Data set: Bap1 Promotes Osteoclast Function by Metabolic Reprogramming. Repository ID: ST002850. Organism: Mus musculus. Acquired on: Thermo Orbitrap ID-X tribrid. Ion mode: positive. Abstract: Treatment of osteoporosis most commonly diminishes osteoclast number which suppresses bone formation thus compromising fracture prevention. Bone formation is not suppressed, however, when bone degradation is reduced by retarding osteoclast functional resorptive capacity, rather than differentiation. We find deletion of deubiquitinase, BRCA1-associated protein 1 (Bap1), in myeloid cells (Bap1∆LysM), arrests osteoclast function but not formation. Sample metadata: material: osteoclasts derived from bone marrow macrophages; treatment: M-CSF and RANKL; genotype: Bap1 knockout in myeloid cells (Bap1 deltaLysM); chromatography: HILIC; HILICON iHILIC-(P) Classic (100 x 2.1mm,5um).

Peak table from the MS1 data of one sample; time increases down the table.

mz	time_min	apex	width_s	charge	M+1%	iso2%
99.057	2.30	5.8e3	16	-	-	-
290.123	2.33	1.2e5	14	1	14	-
137.046	2.33	4.3e4	13	-	-	-
256.300	2.33	2.8e4	13	-	-	-
364.233	2.33	1.8e4	77	-	-	-
134.118	2.33	1.5e4	14	-	-	-
384.178	2.33	1.0e4	13	-	-	-
188.128	2.33	9.7e3	18	-	-	-
128.082	2.33	9.4e3	31	-	-	-
344.228	2.33	6.4e3	9	-	-	-
89.060	2.33	6.3e3	14	-	-	-
97.076	2.36	6.3e4	20	-	-	-
239.103	2.36	2.3e4	29	-	-	-
258.279	2.36	2.2e4	16	-	-	-
212.078	2.36	1.6e4	5	-	-	-
149.082	2.36	1.4e4	48	-	-	-
87.092	2.36	1.1e4	27	-	-	-
762.869	2.36	1.1e4	31	-	-	-
135.080	2.36	1.1e4	11	-	-	-
76.039	2.36	6.3e3	16	-	-	-
74.060	2.39	2.3e4	14	-	-	-
125.107	2.39	2.3e4	116	-	-	-
257.113	2.39	2.0e4	14	-	-	-
244.154	2.39	1.9e4	20	-	-	-
136.076	2.39	1.4e4	31	-	-	-
304.175	2.39	7.9e3	18	-	-	-
410.275	2.39	7.5e3	25	-	-	-
285.169	2.39	7.0e3	18	-	-	-
268.095	2.42	6.0e4	11	-	-	-
173.479	2.42	4.6e4	47	-	-	-
85.076	2.42	4.5e4	13	-	-	-
377.146	2.42	3.6e4	20	1	26	-
103.087	2.42	1.2e4	54	-	-	-
148.087	2.42	1.1e4	70	-	-	-
333.335	2.42	1.1e4	16	-	-	-
208.108	2.42	1.1e4	22	-	-	-
206.154	2.42	1.1e4	16	-	-	-
348.202	2.42	1.0e4	11	-	-	-
125.060	2.42	9.0e3	20	-	-	-
268.114	2.45	5.3e4	23	-	-	-
215.139	2.45	3.3e4	23	-	-	-
112.087	2.45	1.9e4	46	-	-	-
189.087	2.45	1.7e4	20	-	-	-
258.108	2.45	1.5e4	9	-	-	-
295.190	2.45	1.4e4	43	-	-	-
450.055	2.45	1.2e4	11	-	-	-
125.096	2.45	1.0e4	42	-	-	-
479.192	2.48	1.0e5	13	-	-	-
372.078	2.48	7.7e4	16	-	-	-
105.045	2.48	6.7e4	16	-	-	-
266.139	2.48	6.6e4	18	-	-	-
235.913	2.48	4.0e4	25	-	-	-
67.026	2.48	2.4e4	14	-	-	-
244.129	2.48	1.9e4	20	-	-	-
390.088	2.48	1.3e4	14	-	-	-
87.055	2.48	1.3e4	14	-	-	-
330.026	2.48	1.2e4	13	-	-	-
137.071	2.48	1.2e4	85	-	-	-
135.067	2.48	8.7e3	63	-	-	-
213.113	2.48	7.3e3	27	-	-	-
182.081	2.48	6.8e3	36	-	-	-
268.112	2.51	7.8e4	13	-	-	-
166.097	2.51	4.7e4	102	-	-	-
137.059	2.51	4.6e4	14	-	-	-
119.035	2.51	3.7e4	13	-	-	-
67.026	2.51	2.5e4	14	-	-	-
371.081	2.51	2.3e4	14	-	-	-
268.119	2.51	1.8e4	11	-	-	-
180.102	2.51	1.6e4	18	-	-	-
442.230	2.51	9.5e3	16	-	-	-
341.182	2.51	8.8e3	14	-	-	-
461.182	2.51	8.7e3	9	-	-	-
199.180	2.51	8.7e3	20	-	-	-
150.113	2.54	1.6e5	9	-	-	-
294.100	2.54	1.5e4	13	-	-	-
179.093	2.54	1.3e4	36	-	-	-
432.209	2.54	1.0e4	23	-	-	-
571.393	2.54	9.8e3	14	-	-	-
191.104	2.54	8.5e3	31	-	-	-
190.097	2.54	8.4e3	20	-	-	-
468.066	2.54	7.7e3	11	-	-	-
84.056	2.54	6.8e3	13	-	-	-
173.478	2.57	6.0e4	16	-	-	-
268.116	2.57	3.5e4	14	-	-	-
136.065	2.57	2.7e4	14	-	-	-
368.137	2.57	2.1e4	9	-	-	-
136.066	2.57	1.9e4	11	-	-	-
807.384	2.57	1.1e4	7	2	105	-
671.852	2.57	1.0e4	42	-	-	-
334.222	2.57	1.0e4	56	-	-	-
300.202	2.57	9.2e3	41	-	-	-
197.117	2.57	8.8e3	56	-	-	-
292.096	2.57	6.9e3	11	-	-	-
92.032	2.57	6.9e3	18	-	-	-
228.123	2.57	6.8e3	13	-	-	-
115.063	2.60	5.3e4	11	-	-	-
382.343	2.60	2.5e4	36	1	25	-
506.151	2.60	2.3e4	16	-	-	-
136.048	2.60	1.8e4	13	-	-	-
111.080	2.60	1.7e4	63	-	-	-
217.015	2.60	1.7e4	9	-	-	-
109.076	2.60	1.5e4	88	-	-	-
106.086	2.60	1.3e4	13	-	-	-
267.159	2.60	1.1e4	22	-	-	-
790.444	2.60	8.4e3	29	-	-	-
164.107	2.60	8.3e3	18	-	-	-
227.125	2.63	8.5e4	11	-	-	-
325.154	2.63	2.5e4	13	-	-	-
466.175	2.63	2.1e4	13	-	-	-
87.092	2.63	1.1e4	42	-	-	-
496.277	2.63	6.9e3	11	-	-	-
114.069	2.66	6.2e4	13	-	-	-
114.069	2.66	3.8e4	11	-	-	-
209.103	2.66	1.9e4	18	-	-	-
114.070	2.66	1.4e4	11	-	-	-
151.116	2.66	1.3e4	11	-	-	-
528.271	2.66	1.2e4	13	-	-	-
246.243	2.66	8.6e3	25	-	-	-
297.242	2.66	7.5e3	24	-	-	-
254.140	2.66	6.5e3	20	-	-	-
355.173	2.69	9.8e3	11	-	-	-
102.055	2.69	8.5e3	18	-	-	-
324.059	2.69	7.5e3	11	-	-	-
102.128	2.72	8.6e4	32	-	-	-
122.071	2.72	3.1e4	122	-	-	-
242.114	2.72	1.2e4	15	-	-	-
146.118	2.72	1.2e4	25	-	-	-
174.112	2.72	1.2e4	22	-	-	-
759.573	2.72	1.1e4	9	-	-	-
113.107	2.72	1.0e4	25	-	-	-
362.217	2.72	9.8e3	60	-	-	-
128.082	2.72	9.8e3	9	-	-	-
114.055	2.72	9.7e3	24	-	-	-
394.352	2.72	8.9e3	42	-	-	-
229.199	2.72	6.5e3	22	-	-	-
125.060	2.72	6.4e3	11	-	-	-
123.080	2.75	9.0e4	36	-	-	-
366.152	2.75	6.9e4	11	1	10	-
126.066	2.75	6.7e4	14	-	-	-
110.060	2.75	1.4e4	93	-	-	-
231.124	2.75	1.2e4	31	-	-	-
156.102	2.75	1.0e4	22	-	-	-
300.129	2.75	1.0e4	15	-	-	-
751.547	2.75	1.0e4	16	-	-	-
302.196	2.75	9.0e3	31	-	-	-
383.218	2.75	8.0e3	31	-	-	-
209.117	2.75	7.9e3	24	-	-	-
221.092	2.75	7.4e3	14	-	-	-
186.124	2.75	6.9e3	14	-	-	-
138.055	2.75	6.8e3	20	-	-	-
404.264	2.75	6.2e3	15	-	-	-
348.202	2.75	6.2e3	29	-	-	-
237.123	2.75	5.5e3	16	-	-	-
74.096	2.78	1.3e5	16	-	-	-
314.092	2.78	4.2e4	15	-	-	-
253.093	2.78	1.4e4	7	-	-	-
850.418	2.78	1.2e4	18	-	-	-
156.077	2.78	9.5e3	52	-	-	-
112.076	2.78	8.1e3	45	-	-	-
101.107	2.78	8.1e3	34	-	-	-
502.293	2.78	7.9e3	22	-	-	-
392.228	2.78	7.8e3	9	-	-	-
126.091	2.78	7.6e3	36	-	-	-
378.249	2.78	7.4e3	22	-	-	-
315.166	2.78	7.2e3	25	-	-	-
329.157	2.78	6.4e3	18	-	-	-
166.072	2.81	2.7e4	15	-	-	-
275.075	2.81	1.3e4	13	-	-	-
346.223	2.81	1.1e4	42	-	-	-
420.173	2.81	9.5e3	11	-	-	-
434.275	2.81	7.4e3	11	-	-	-
285.170	2.81	6.1e3	22	-	-	-
69.045	2.81	5.3e3	13	-	-	-
230.140	2.84	3.9e4	124	-	-	-
196.083	2.84	1.4e4	13	-	-	-
202.109	2.84	1.3e4	23	-	-	-
142.086	2.84	1.2e4	34	-	-	-
410.275	2.84	8.9e3	18	-	-	-
841.905	2.84	7.9e3	27	-	-	-
431.384	2.84	7.6e3	9	-	-	-
344.098	2.84	7.5e3	18	-	-	-
283.154	2.84	7.2e3	11	-	-	-
344.228	2.84	7.1e3	22	-	-	-
345.087	2.84	7.0e3	9	-	-	-
158.118	2.87	6.0e4	14	-	-	-
269.197	2.87	5.5e4	22	-	-	-
276.180	2.87	1.5e4	25	-	-	-
589.349	2.87	1.2e4	27	-	-	-
392.264	2.87	1.1e4	16	-	-	-
352.124	2.87	7.2e3	15	-	-	-
448.290	2.87	7.2e3	16	-	-	-
253.180	2.87	7.2e3	16	-	-	-
350.217	2.87	5.8e3	7	-	-	-
332.207	2.87	5.5e3	7	-	-	-
207.113	2.90	1.2e4	24	-	-	-
366.249	2.90	1.1e4	15	-	-	-
380.228	2.90	7.9e3	18	-	-	-
173.128	2.93	1.7e4	18	-	-	-
208.127	2.93	1.6e4	36	-	-	-
147.113	2.93	1.4e4	51	-	-	-
160.043	2.93	1.3e4	61	-	-	-
759.014	2.93	7.1e3	14	-	-	-
333.177	2.93	7.1e3	16	-	-	-
153.102	2.93	4.9e3	16	-	-	-
152.057	2.96	1.1e4	13	-	-	-
172.133	2.96	7.3e3	18	-	-	-
383.346	2.96	6.5e3	9	-	-	-
74.097	2.99	9.9e4	7	-	-	-
154.123	2.99	1.9e4	20	-	-	-
258.170	2.99	8.2e3	16	-	-	-
438.270	2.99	5.4e3	9	-	-	-
136.112	2.99	5.2e3	22	-	-	-
123.055	3.02	1.3e5	27	-	-	-
85.076	3.02	3.4e4	13	-	-	-
571.356	3.02	2.0e4	29	-	-	-
300.211	3.02	1.4e4	18	-	-	-
226.082	3.02	1.3e4	13	-	-	-
212.074	3.02	1.3e4	22	-	-	-
294.155	3.02	1.3e4	38	-	-	-
290.002	3.02	1.2e4	36	-	-	-
184.072	3.02	1.1e4	31	-	-	-
237.149	3.02	9.3e3	31	-	-	-
208.108	3.02	8.9e3	43	-	-	-
325.201	3.02	8.9e3	25	-	-	-
365.550	3.02	8.1e3	16	-	-	-
283.175	3.02	8.1e3	27	-	-	-
297.181	3.02	7.9e3	7	-	-	-
272.197	3.02	7.3e3	13	-	-	-
79.229	3.02	5.5e3	13	-	-	-
291.038	3.02	5.5e3	9	-	-	-
723.052	3.02	5.3e3	13	-	-	-
93.040	3.05	4.7e4	106	-	-	-
244.263	3.05	3.2e4	11	-	-	-
123.100	3.05	3.1e4	120	-	-	-
398.203	3.05	1.8e4	11	-	-	-
122.098	3.05	9.6e3	11	-	-	-
276.144	3.05	9.5e3	54	-	-	-
186.222	3.08	7.8e3	7	-	-	-
150.066	3.08	6.8e3	33	-	-	-
310.130	3.08	6.4e3	13	-	-	-
291.999	3.08	6.3e3	18	-	-	-
190.097	3.08	5.2e3	13	-	-	-
299.208	3.11	8.3e4	16	-	-	-
164.057	3.11	8.2e4	14	-	-	-
115.087	3.11	4.8e4	11	-	-	-
213.113	3.11	1.0e4	42	-	-	-
269.175	3.11	9.8e3	47	-	-	-
96.056	3.11	9.6e3	54	-	-	-
146.081	3.11	9.0e3	31	-	-	-
90.021	3.11	5.2e3	20	-	-	-
282.279	3.14	3.1e4	7	-	-	-
386.254	3.14	1.9e4	14	-	-	-
99.075	3.14	1.1e4	40	-	-	-
193.122	3.14	8.4e3	31	-	-	-
412.254	3.14	7.1e3	11	-	-	-
207.124	3.17	1.0e5	124	-	-	-
298.115	3.17	8.8e3	11	-	-	-
289.660	3.17	8.3e3	13	-	-	-
102.055	3.17	6.4e3	20	-	-	-
108.081	3.17	5.7e3	11	-	-	-
106.048	3.17	5.1e3	13	-	-	-
254.140	3.17	5.0e3	20	-	-	-
362.326	3.20	6.7e4	11	1	29	-
316.200	3.20	3.7e4	18	2	24	-
152.071	3.20	2.5e4	120	-	-	-
196.133	3.20	2.3e4	36	-	-	-
631.393	3.20	2.3e4	16	1	45	-
569.402	3.20	2.3e4	16	-	-	-
302.305	3.20	1.0e4	16	-	-	-
70.065	3.20	8.8e3	29	-	-	-
196.108	3.20	8.6e3	16	-	-	-
178.086	3.20	8.5e3	23	-	-	-
189.069	3.20	7.3e3	18	-	-	-
578.312	3.20	6.5e3	27	-	-	-
242.284	3.23	3.7e4	13	-	-	-
276.196	3.23	1.4e4	52	-	-	-
472.350	3.23	9.5e3	14	-	-	-
200.128	3.23	6.3e3	33	-	-	-
91.054	3.26	8.4e4	14	-	-	-
286.310	3.26	4.7e4	11	1	21	-
166.097	3.26	3.9e4	9	1	20	15
120.084	3.26	3.6e4	13	-	-	-
93.070	3.26	2.0e4	20	-	-	-
116.037	3.26	1.4e4	27	-	-	-
282.191	3.26	1.2e4	13	-	-	-
402.409	3.26	1.2e4	9	-	-	-
680.481	3.26	1.1e4	31	-	-	-
144.066	3.26	9.7e3	49	-	-	-
198.185	3.26	7.7e3	13	-	-	-
391.072	3.26	7.6e3	18	-	-	-
725.531	3.26	7.5e3	14	-	-	-
313.176	3.26	7.4e3	58	-	-	-
356.147	3.26	7.0e3	7	-	-	-
244.154	3.26	7.0e3	31	-	-	-
109.065	3.26	6.8e3	31	-	-	-
166.090	3.29	4.3e4	9	-	-	-
131.049	3.29	3.8e4	18	-	-	-
166.082	3.29	3.0e4	20	-	-	-
184.064	3.29	2.6e4	11	-	-	-
120.084	3.29	2.4e4	13	-	-	-
659.337	3.29	2.4e4	18	1	36	-
166.091	3.29	2.2e4	16	-	-	-
239.175	3.29	2.1e4	13	-	-	-
106.086	3.29	1.9e4	13	-	-	-
107.049	3.29	1.8e4	20	-	-	-
472.254	3.29	1.1e4	9	-	-	-
193.134	3.29	9.1e3	43	-	-	-
199.180	3.29	8.9e3	42	-	-	-
106.065	3.29	6.5e3	11	-	-	-
209.117	3.29	6.3e3	9	-	-	-
857.415	3.29	5.2e3	14	-	-	-
114.066	3.32	1.4e5	37	-	-	-
284.295	3.32	6.4e4	14	1	23	-
102.046	3.32	3.5e4	20	-	-	-
149.060	3.32	3.5e4	16	-	-	-
144.081	3.32	3.3e4	18	-	-	-
119.073	3.32	2.3e4	16	-	-	-
168.090	3.32	1.8e4	18	-	-	-
189.087	3.32	1.5e4	29	-	-	-
191.104	3.32	1.1e4	49	-	-	-
183.102	3.32	1.0e4	14	-	-	-
160.097	3.32	1.0e4	14	-	-	-
195.088	3.32	9.6e3	22	-	-	-
267.159	3.32	7.3e3	9	-	-	-
278.211	3.32	7.3e3	18	-	-	-
131.048	3.32	7.3e3	31	-	-	-
570.406	3.32	7.1e3	18	-	-	-
300.202	3.32	5.9e3	18	-	-	-
550.629	3.32	5.7e3	20	-	-	-
166.090	3.35	2.9e4	20	-	-	-
118.067	3.35	1.3e4	22	-	-	-
108.056	3.35	8.8e3	20	-	-	-
121.065	3.35	8.3e3	16	-	-	-
401.287	3.38	8.1e4	16	1	24	-
228.098	3.38	6.8e4	13	-	-	-
89.071	3.38	3.3e4	13	-	-	-
234.077	3.38	2.9e4	29	-	-	-
203.086	3.38	1.7e4	22	-	-	-
167.083	3.38	1.6e4	18	-	-	-
168.093	3.38	1.3e4	14	-	-	-
734.570	3.38	1.2e4	11	-	-	-
121.078	3.38	1.0e4	14	-	-	-
131.070	3.38	6.8e3	11	-	-	-
368.425	3.41	1.0e5	9	1	27	-
326.378	3.41	7.2e4	11	1	24	-
85.076	3.41	3.4e4	9	-	-	-
388.394	3.41	2.6e4	11	-	-	-
461.254	3.41	2.3e4	13	-	-	-
225.135	3.41	1.7e4	14	-	-	-
87.055	3.41	1.2e4	16	-	-	-
495.063	3.41	1.2e4	34	-	-	-
179.093	3.41	1.1e4	36	-	-	-
95.024	3.41	1.1e4	13	-	-	-
333.177	3.41	1.0e4	11	-	-	-
341.008	3.41	9.8e3	14	-	-	-
139.112	3.41	7.4e3	54	-	-	-
167.107	3.41	5.9e3	11	-	-	-
237.087	3.44	2.5e4	16	-	-	-
227.139	3.44	1.6e4	13	-	-	-
72.081	3.44	1.2e4	36	-	-	-
135.066	3.44	8.6e3	16	-	-	-
340.394	3.47	4.4e4	9	-	-	-
104.107	3.47	2.7e4	11	-	-	-
130.086	3.47	2.7e4	11	-	-	-
338.342	3.47	2.5e4	13	-	-	-
472.555	3.47	9.6e3	11	-	-	-
113.107	3.47	9.0e3	11	-	-	-
180.138	3.47	7.9e3	60	-	-	-
290.160	3.47	6.1e3	20	-	-	-
127.073	3.50	5.5e4	16	-	-	-
130.109	3.50	1.3e4	27	-	-	-
248.170	3.50	1.1e4	27	-	-	-
298.347	3.53	7.1e4	12	-	-	-
194.070	3.53	1.6e4	16	-	-	-
570.329	3.53	1.4e4	23	-	-	-
103.131	3.53	1.1e4	16	-	-	-
183.035	3.56	1.2e4	14	-	-	-
105.045	3.62	9.7e4	88	-	-	-
247.167	3.62	7.5e4	146	-	-	-
718.059	3.62	6.7e4	79	-	-	-
605.064	3.62	6.5e4	12	-	-	-
550.064	3.62	6.3e4	7	-	-	-
716.026	3.62	4.6e4	11	-	-	-
419.552	3.62	3.2e4	11	-	-	-
448.051	3.65	1.6e5	21	-	-	-
118.091	3.65	1.4e5	12	-	-	-
176.139	3.65	1.4e5	7	-	-	-
554.057	3.65	1.2e5	9	-	-	-
497.060	3.65	1.1e5	10	-	-	-
607.061	3.65	1.1e5	10	-	-	-
83.083	3.65	9.1e4	7	-	-	-
606.062	3.65	8.7e4	9	-	-	-
501.054	3.65	8.6e4	81	-	-	-
442.060	3.65	8.5e4	9	-	-	-
342.337	3.65	8.5e4	7	-	-	-
83.082	3.65	7.5e4	9	-	-	-
503.051	3.65	7.4e4	22	-	-	-
551.062	3.65	6.7e4	9	-	-	-
720.019	3.65	6.7e4	5	-	-	-
450.048	3.65	6.1e4	10	-	-	-
